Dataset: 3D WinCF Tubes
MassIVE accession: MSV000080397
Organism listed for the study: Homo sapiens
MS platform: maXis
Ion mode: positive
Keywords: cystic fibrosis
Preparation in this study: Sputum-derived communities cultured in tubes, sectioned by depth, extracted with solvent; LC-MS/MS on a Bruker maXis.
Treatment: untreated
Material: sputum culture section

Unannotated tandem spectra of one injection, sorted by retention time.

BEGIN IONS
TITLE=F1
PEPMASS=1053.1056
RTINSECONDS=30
112.893 8
121.065 13
132.101 16
133.090 8
138.086 9
171.050 7
174.999 11
204.035 9
220.035 8
549.783 7
922.009 100
922.196 9
923.011 16
923.984 5
END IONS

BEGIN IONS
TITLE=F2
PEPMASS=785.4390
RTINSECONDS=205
134.994 11
155.117 20
175.046 13
215.140 11
244.089 21
267.141 13
310.212 29
328.222 18
359.155 100
360.156 18
381.275 11
428.281 13
533.302 13
541.292 12
END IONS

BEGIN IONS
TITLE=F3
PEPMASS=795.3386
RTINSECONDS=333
86.094 14
96.921 15
270.930 11
270.989 13
343.126 17
409.164 100
409.224 11
410.165 43
411.156 26
426.826 12
533.050 17
636.910 12
694.379 15
696.251 11
END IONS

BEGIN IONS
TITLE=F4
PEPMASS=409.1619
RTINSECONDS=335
99.985 12
105.069 10
117.069 13
164.934 10
167.039 11
169.093 12
179.136 11
191.177 10
196.839 10
246.883 10
261.013 10
293.211 9
310.916 11
409.161 100
END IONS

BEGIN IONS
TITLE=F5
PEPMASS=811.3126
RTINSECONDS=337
141.158 9
184.070 8
270.142 8
303.211 8
305.114 9
360.980 8
409.164 19
425.135 100
426.142 17
461.112 8
526.799 8
626.299 8
687.155 8
692.972 8
END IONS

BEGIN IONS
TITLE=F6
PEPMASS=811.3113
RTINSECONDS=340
193.073 4
357.018 5
384.874 4
394.476 4
413.765 5
425.135 100
426.139 30
427.136 14
428.140 7
546.991 4
605.721 4
623.680 4
712.994 4
718.797 4
END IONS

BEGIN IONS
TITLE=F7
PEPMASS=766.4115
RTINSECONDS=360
183.079 9
187.033 9
248.977 9
267.268 9
278.156 9
352.206 28
358.842 9
437.192 100
438.195 32
439.202 24
440.661 9
504.880 9
580.901 9
617.079 11
END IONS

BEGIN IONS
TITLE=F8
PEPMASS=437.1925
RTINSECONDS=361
101.023 5
103.106 4
135.006 4
136.070 4
140.142 4
145.051 4
200.898 4
202.980 4
264.988 4
293.187 5
302.920 4
303.117 8
304.121 4
437.194 100
END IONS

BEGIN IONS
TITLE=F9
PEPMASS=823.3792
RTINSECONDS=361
184.076 9
205.084 10
214.980 10
281.765 10
287.065 10
415.214 11
437.194 100
438.196 41
439.202 22
495.124 9
515.138 9
608.238 10
676.069 9
798.799 9
END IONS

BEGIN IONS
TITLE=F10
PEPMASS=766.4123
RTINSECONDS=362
94.124 12
166.159 12
181.019 10
248.090 10
335.223 11
352.210 18
355.731 12
433.286 13
437.192 100
438.192 29
439.198 26
548.978 15
570.732 11
629.557 12
END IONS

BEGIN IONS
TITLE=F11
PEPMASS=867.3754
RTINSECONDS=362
140.903 7
202.030 6
247.248 7
271.185 7
284.196 7
335.270 6
375.995 7
437.199 12
438.199 16
453.166 100
454.172 17
455.170 14
604.550 7
666.484 8
END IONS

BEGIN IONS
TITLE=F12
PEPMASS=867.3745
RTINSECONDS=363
86.091 4
142.916 4
279.046 4
323.817 4
421.165 4
432.248 3
437.193 16
438.193 10
453.166 100
454.175 24
454.225 5
455.165 10
455.222 4
456.173 7
END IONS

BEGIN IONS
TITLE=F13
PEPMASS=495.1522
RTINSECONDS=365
98.971 12
99.043 12
135.075 16
153.128 9
201.127 12
225.102 13
346.960 9
385.120 10
412.880 10
437.193 100
437.247 15
438.192 27
438.253 11
439.194 9
END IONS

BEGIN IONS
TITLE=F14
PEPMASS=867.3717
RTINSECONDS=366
437.195 5
453.167 100
454.169 28
455.169 16
456.168 3
END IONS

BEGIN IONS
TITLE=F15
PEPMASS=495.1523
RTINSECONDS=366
98.975 10
119.087 12
149.101 12
153.087 11
161.018 14
243.223 12
245.155 12
254.928 10
305.159 12
361.305 11
382.864 11
437.191 100
438.194 30
439.192 18
END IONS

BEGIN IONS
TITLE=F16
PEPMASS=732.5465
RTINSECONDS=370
99.078 13
117.090 53
176.130 14
184.073 44
281.117 13
294.274 13
309.228 18
396.916 15
397.122 14
434.237 15
437.192 100
438.199 19
570.930 14
732.546 29
END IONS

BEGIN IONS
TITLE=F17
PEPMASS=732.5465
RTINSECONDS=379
84.075 16
102.091 15
121.102 13
133.059 14
184.071 100
203.111 14
382.822 16
431.170 13
468.956 14
503.256 13
507.255 13
591.064 13
591.543 17
701.027 13
END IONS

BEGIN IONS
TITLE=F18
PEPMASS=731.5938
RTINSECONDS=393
124.998 14
178.015 13
184.071 100
184.097 17
265.253 17
299.862 13
308.229 14
339.685 12
345.727 12
411.927 13
515.567 16
540.030 13
591.527 12
697.216 14
END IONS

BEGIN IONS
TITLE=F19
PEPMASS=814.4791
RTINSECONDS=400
70.950 10
115.037 9
145.058 10
153.124 17
171.138 12
184.073 100
185.076 9
189.149 19
213.075 14
239.092 13
239.237 9
357.146 11
359.275 14
533.275 9
END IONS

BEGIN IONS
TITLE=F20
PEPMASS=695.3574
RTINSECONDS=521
184.071 22
185.067 20
216.118 14
348.658 13
448.239 17
525.187 24
552.529 17
581.242 62
581.336 17
582.243 18
637.301 79
638.311 18
639.190 13
659.285 100
END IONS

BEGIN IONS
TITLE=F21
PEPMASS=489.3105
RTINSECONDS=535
96.085 8
114.056 11
129.069 7
137.095 7
179.080 7
191.059 7
202.049 9
211.040 7
254.261 8
267.095 8
295.274 9
363.174 7
424.332 7
489.311 100
END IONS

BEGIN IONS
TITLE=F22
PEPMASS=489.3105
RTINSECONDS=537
114.050 8
120.080 9
125.049 7
175.083 9
201.045 8
202.049 9
207.099 8
239.852 8
282.272 8
307.222 9
363.165 8
486.066 8
487.329 9
489.309 100
END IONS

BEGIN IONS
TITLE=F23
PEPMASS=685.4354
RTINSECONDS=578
107.084 17
135.128 14
269.166 14
349.199 14
387.261 15
416.966 15
493.390 20
496.264 25
530.731 15
553.431 17
635.552 18
665.452 16
683.448 29
685.434 100
END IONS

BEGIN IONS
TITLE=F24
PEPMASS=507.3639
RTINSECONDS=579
93.070 12
103.073 14
123.121 11
195.096 19
196.104 20
261.765 9
284.689 10
313.269 13
315.278 9
373.913 11
463.332 10
487.387 13
505.385 19
507.363 100
END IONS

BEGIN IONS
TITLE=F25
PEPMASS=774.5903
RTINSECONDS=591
104.103 9
131.030 8
146.981 10
184.072 100
185.074 14
186.077 10
195.002 10
277.219 7
617.522 18
635.535 7
637.483 8
725.559 7
771.596 7
772.591 13
END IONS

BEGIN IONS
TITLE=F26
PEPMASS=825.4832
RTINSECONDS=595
64.888 12
86.094 16
104.107 10
184.072 100
204.086 10
293.208 10
303.997 14
305.979 83
306.979 15
322.755 11
545.323 10
756.539 15
823.617 11
825.477 27
END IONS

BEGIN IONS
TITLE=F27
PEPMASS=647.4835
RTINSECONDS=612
105.067 8
177.119 9
184.071 9
190.084 10
195.094 8
252.270 13
264.267 100
265.268 19
282.277 19
360.274 8
644.592 9
645.469 11
645.601 10
647.482 51
END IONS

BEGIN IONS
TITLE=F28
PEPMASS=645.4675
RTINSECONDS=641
111.080 14
139.118 15
264.264 23
267.121 15
293.209 14
313.271 25
314.273 23
333.202 19
363.178 14
641.584 17
642.473 19
643.429 14
643.522 29
645.464 100
END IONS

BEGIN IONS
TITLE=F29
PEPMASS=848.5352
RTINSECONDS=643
86.093 24
113.130 20
184.074 22
203.123 26
369.803 20
420.044 20
598.481 24
721.476 38
780.549 100
781.559 39
782.560 32
783.565 18
790.522 22
845.621 20
END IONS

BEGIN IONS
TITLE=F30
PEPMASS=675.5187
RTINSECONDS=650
80.944 20
177.106 23
203.123 20
335.205 22
422.369 22
551.326 25
618.522 25
629.457 20
633.003 23
672.528 24
672.628 30
673.507 44
673.625 28
675.517 100
END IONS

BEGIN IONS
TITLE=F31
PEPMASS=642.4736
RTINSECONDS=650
93.068 39
95.087 46
101.077 42
123.081 42
133.087 37
205.158 39
227.129 40
239.233 40
275.198 50
283.262 51
313.274 100
349.229 41
389.226 48
640.499 37
END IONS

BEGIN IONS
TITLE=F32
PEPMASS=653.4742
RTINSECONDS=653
96.088 16
263.234 12
264.268 100
265.272 64
282.273 18
283.286 22
355.180 13
383.319 13
597.267 12
614.613 14
615.422 13
632.639 16
650.510 17
653.473 45
END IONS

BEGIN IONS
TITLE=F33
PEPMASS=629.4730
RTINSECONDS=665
50.939 14
79.054 18
107.962 16
117.063 14
118.124 16
139.036 15
177.109 24
215.146 18
264.269 36
265.105 16
311.256 14
339.235 15
354.271 15
629.475 100
END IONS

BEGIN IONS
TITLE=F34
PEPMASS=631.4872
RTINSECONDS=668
117.091 14
121.063 14
131.078 16
231.210 14
281.285 15
291.190 16
339.294 14
375.248 17
438.241 15
475.354 14
569.432 17
623.576 14
629.472 100
631.493 44
END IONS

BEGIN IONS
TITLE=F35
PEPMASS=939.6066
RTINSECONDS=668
102.109 13
209.032 13
227.129 15
289.094 20
309.177 16
313.274 37
337.277 30
338.269 12
575.381 13
576.509 20
580.471 14
667.476 13
868.546 13
939.604 100
END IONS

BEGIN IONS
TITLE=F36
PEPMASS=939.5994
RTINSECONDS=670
163.160 14
212.032 15
311.256 15
313.273 24
314.274 16
338.275 21
360.988 14
575.528 15
576.497 19
598.974 15
659.388 15
776.690 15
796.420 15
939.608 100
END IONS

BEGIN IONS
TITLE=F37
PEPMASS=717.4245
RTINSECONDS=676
87.040 13
102.069 13
108.084 15
135.110 12
151.106 12
184.071 24
265.247 13
279.973 13
497.278 100
498.278 26
575.508 37
576.499 16
577.517 13
717.424 19
END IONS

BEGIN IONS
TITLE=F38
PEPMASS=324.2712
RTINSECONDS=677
99.010 29
112.018 9
113.025 8
158.068 6
168.084 8
185.113 6
202.121 6
210.132 6
211.231 6
224.149 10
227.840 7
284.938 5
311.190 6
324.271 100
END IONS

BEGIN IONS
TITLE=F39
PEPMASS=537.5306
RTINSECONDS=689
104.006 17
225.041 26
262.249 86
263.254 25
281.052 30
282.277 100
283.280 61
299.061 33
299.305 19
301.058 21
326.969 25
344.968 22
344.990 18
415.037 27
END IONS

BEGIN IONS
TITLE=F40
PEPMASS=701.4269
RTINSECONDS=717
86.098 7
124.998 8
167.055 7
173.124 6
184.072 100
235.214 7
320.320 7
414.291 8
563.503 7
606.558 8
631.485 7
645.366 41
646.370 17
698.605 9
END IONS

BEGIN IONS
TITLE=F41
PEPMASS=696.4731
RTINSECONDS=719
184.070 15
277.212 15
287.193 16
455.195 31
456.197 20
458.081 16
511.256 38
512.267 38
567.323 100
568.317 19
623.379 92
624.384 42
645.359 32
694.618 29
END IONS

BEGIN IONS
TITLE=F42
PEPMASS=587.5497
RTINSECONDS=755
88.046 16
125.128 12
175.013 12
218.919 15
226.942 13
226.966 17
301.267 13
318.205 14
343.029 12
418.251 12
465.346 13
505.039 14
586.047 13
587.548 100
END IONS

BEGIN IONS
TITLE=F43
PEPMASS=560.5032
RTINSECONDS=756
89.045 19
161.125 14
163.018 14
165.116 16
216.920 15
233.131 14
261.155 15
279.299 15
288.125 14
295.152 14
307.164 15
499.012 14
558.560 25
560.505 100
END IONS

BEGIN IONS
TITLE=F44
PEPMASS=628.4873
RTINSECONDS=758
118.119 8
149.109 7
202.095 9
250.186 9
313.271 14
314.276 11
315.266 8
317.208 7
337.277 10
410.384 7
560.501 100
561.500 47
562.513 14
625.380 8
END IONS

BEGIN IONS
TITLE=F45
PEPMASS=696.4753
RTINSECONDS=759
136.874 10
162.100 11
175.136 12
226.959 10
228.005 11
233.981 10
311.296 18
358.240 10
560.500 100
561.312 11
561.505 47
562.505 18
591.367 11
694.565 11
END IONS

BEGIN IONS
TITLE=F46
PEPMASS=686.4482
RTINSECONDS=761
133.089 12
145.097 13
208.137 10
277.969 10
312.293 10
382.338 9
391.389 10
560.503 100
561.504 42
561.643 10
562.507 16
620.505 10
630.483 10
672.237 10
END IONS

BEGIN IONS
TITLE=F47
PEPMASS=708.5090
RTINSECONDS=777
87.041 14
184.071 25
339.173 14
495.266 65
496.264 16
551.327 100
552.330 67
553.338 18
607.391 79
608.393 44
609.401 31
639.489 14
663.451 80
664.460 42
END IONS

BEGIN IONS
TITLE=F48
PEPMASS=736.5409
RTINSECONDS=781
99.080 13
120.963 12
164.005 39
184.071 100
408.969 11
413.213 10
439.338 14
514.992 12
575.703 11
597.491 15
598.488 19
611.082 10
664.458 12
695.466 11
END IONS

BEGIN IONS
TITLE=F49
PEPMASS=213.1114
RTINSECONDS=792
93.041 8
107.060 10
116.035 8
128.048 10
130.067 10
133.068 8
145.072 30
146.082 22
154.065 9
161.089 7
172.084 14
173.092 40
205.081 10
213.110 100
END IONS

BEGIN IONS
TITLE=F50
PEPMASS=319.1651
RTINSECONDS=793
101.067 9
143.057 10
184.090 8
190.101 8
202.115 8
212.098 8
212.145 8
213.111 20
235.105 8
237.113 27
251.127 8
261.112 17
278.143 13
319.164 100
END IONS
